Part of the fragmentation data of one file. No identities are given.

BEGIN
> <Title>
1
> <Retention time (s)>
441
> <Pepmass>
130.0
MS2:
113.9 : 2
114.9 : 5
115.9 : 45
116.9 : 100
117.9 : 12
118.9 : 2
118.9 : 3
130.0 : 4
END

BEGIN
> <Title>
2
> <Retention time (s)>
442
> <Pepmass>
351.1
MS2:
97.9 : 17
113.9 : 11
114.9 : 27
147.0 : 2
351.0 : 3
351.1 : 100
END

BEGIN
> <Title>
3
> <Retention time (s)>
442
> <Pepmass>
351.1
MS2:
114.9 : 25
147.0 : 21
351.0 : 26
351.1 : 100
END

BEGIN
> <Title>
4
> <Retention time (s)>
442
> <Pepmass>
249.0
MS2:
113.9 : 2
114.9 : 5
115.9 : 40
116.9 : 100
117.9 : 11
118.9 : 2
118.9 : 3
130.0 : 3
181.0 : 2
249.0 : 5
END

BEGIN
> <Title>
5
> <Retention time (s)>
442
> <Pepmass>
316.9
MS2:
113.9 : 2
114.9 : 5
115.9 : 40
116.9 : 100
117.9 : 11
118.9 : 2
118.9 : 3
130.0 : 3
181.0 : 2
249.0 : 5
316.9 : 5
END

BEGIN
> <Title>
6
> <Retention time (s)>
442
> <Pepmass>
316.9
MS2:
113.0 : 100
181.0 : 13
317.0 : 14
END

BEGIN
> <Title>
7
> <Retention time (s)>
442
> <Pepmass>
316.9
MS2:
113.0 : 100
181.0 : 15
317.0 : 12
END

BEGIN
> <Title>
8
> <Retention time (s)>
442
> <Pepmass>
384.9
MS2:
114.9 : 5
115.9 : 40
116.9 : 100
117.9 : 11
118.9 : 3
130.0 : 3
249.0 : 5
253.2 : 5
316.9 : 5
351.1 : 5
353.1 : 91
354.1 : 25
355.1 : 2
384.9 : 3
END

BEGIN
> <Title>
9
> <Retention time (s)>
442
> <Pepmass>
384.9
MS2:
113.0 : 100
181.0 : 18
249.0 : 33
END

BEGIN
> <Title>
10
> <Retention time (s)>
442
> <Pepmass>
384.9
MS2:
113.0 : 100
181.0 : 20
249.0 : 33
385.0 : 20
END

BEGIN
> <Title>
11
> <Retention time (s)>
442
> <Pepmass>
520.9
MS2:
316.9 : 100
318.0 : 6
384.9 : 54
452.9 : 35
520.9 : 17
END

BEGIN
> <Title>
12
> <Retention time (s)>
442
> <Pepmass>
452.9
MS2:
114.9 : 5
115.9 : 40
116.9 : 100
117.9 : 11
118.9 : 3
130.0 : 3
249.0 : 5
316.9 : 5
351.1 : 5
353.1 : 93
354.1 : 26
355.1 : 3
384.9 : 3
438.1 : 3
END
